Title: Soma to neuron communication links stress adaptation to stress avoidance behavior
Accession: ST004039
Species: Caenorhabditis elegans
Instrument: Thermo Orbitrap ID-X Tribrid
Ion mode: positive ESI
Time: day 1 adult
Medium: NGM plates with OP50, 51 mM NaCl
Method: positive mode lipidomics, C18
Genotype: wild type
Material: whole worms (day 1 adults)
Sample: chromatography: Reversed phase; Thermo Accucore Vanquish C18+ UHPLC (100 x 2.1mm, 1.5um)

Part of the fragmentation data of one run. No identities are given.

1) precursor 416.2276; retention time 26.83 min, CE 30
m/z 88.1120|1000, 76.0117|682, 139.0234|523, 73.0141|487, 77.9711|453, 353.1144|450, 154.0455|433

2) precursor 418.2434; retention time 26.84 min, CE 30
m/z 88.1116|1000, 97.0644|509, 51.0227|399, 359.8206|325

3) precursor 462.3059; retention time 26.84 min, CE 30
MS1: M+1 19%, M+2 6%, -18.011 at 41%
m/z 88.1121|1000, 99.0440|567, 101.0593|482, 102.1279|403

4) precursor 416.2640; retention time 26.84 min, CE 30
m/z 88.1118|1000, 121.1026|365, 136.4463|357, 69.4302|351, 83.8467|340, 129.9846|337, 55.3485|334

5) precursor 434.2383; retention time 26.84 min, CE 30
m/z 88.1121|1000, 97.0645|710, 59.0605|688, 224.8802|498, 144.0377|486, 119.9196|458

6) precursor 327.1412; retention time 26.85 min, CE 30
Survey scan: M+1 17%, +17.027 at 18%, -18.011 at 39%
m/z 123.0410|1000, 57.2470|927, 292.1007|907, 86.5521|867, 181.1898|843, 152.5824|824

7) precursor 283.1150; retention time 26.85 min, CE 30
m/z 104.9922|1000, 283.1137|646, 115.8196|461, 209.0802|406, 87.2040|406

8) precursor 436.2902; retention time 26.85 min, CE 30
m/z 366.1951|1000, 342.0684|972, 212.0036|873

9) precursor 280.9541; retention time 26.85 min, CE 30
m/z 104.9918|1000, 95.8939|180, 246.9842|177, 95.0370|169

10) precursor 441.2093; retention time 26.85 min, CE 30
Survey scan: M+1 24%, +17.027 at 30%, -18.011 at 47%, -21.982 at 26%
m/z 354.8184|1000, 55.9191|966, 70.8791|935, 88.0393|845

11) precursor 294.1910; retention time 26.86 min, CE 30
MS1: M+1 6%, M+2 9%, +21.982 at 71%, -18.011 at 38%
m/z 209.7966|1000, 145.2997|987, 121.2041|975, 90.4318|940, 66.9198|878

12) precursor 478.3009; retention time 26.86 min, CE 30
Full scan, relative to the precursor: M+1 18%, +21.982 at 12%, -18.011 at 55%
m/z 207.8334|1000, 97.0645|903, 408.2354|897, 256.7703|883, 63.0311|877, 327.8344|875, 63.9907|847

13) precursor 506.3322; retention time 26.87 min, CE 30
m/z 88.1122|1000, 59.0603|490, 126.8476|399

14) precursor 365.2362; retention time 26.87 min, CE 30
m/z 59.0601|1000, 64.8722|584, 77.4892|580, 74.1071|574, 192.1765|562, 117.2308|561

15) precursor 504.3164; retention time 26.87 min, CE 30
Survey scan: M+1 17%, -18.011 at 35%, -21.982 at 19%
m/z 88.1117|1000, 426.1474|456, 165.8035|421

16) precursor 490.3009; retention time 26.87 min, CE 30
m/z 88.1118|1000, 59.0602|409, 97.0647|397, 87.1192|376, 95.1114|341, 99.0428|313

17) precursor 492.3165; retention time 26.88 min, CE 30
m/z 59.0602|1000, 169.0858|892, 100.2803|865, 162.9244|810, 98.6722|805

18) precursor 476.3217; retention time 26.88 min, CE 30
m/z 88.1116|1000, 142.0880|941, 59.0602|932, 90.0214|879

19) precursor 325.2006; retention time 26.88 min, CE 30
m/z 143.7332|1000, 106.2935|932

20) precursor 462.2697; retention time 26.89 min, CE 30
m/z 88.1120|1000, 123.0805|574, 73.8909|484, 88.5902|397

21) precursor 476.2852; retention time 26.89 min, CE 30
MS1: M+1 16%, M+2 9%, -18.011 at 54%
m/z 88.1120|1000, 59.0605|816, 225.2412|555, 97.0654|529, 434.4145|511

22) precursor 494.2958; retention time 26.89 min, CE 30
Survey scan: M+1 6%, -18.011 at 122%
m/z 272.5905|1000, 220.2833|953, 398.1303|891, 93.6030|835, 66.3744|794

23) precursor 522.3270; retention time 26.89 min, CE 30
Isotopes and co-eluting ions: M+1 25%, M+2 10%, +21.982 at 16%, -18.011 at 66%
m/z 99.0437|1000, 62.4419|732, 111.9819|707, 115.9355|627

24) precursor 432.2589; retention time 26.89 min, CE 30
m/z 88.1120|1000, 59.0602|395, 102.1279|385, 92.9712|271

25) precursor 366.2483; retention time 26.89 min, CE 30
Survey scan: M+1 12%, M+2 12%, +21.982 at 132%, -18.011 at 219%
m/z 156.0580|1000, 267.9377|856, 50.9297|789, 313.0685|734, 96.9708|661

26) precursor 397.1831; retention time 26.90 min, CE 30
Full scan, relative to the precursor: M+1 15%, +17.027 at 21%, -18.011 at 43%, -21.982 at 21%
m/z 344.9935|1000, 94.6541|989, 126.2547|806

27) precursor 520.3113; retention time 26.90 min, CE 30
m/z 88.1119|1000, 123.0791|697, 400.0729|526, 66.0479|492

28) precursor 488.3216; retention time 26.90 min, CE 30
m/z 88.1123|1000, 201.8501|831, 468.3311|671, 374.1109|649

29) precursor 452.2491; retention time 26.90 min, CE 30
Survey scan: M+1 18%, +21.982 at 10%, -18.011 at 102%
m/z 59.0603|1000, 303.9891|762, 306.2399|762, 68.9446|745

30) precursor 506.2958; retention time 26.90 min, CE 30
m/z 88.1120|1000, 97.0649|642, 101.0600|576, 72.2349|471, 56.1206|469, 112.4402|430
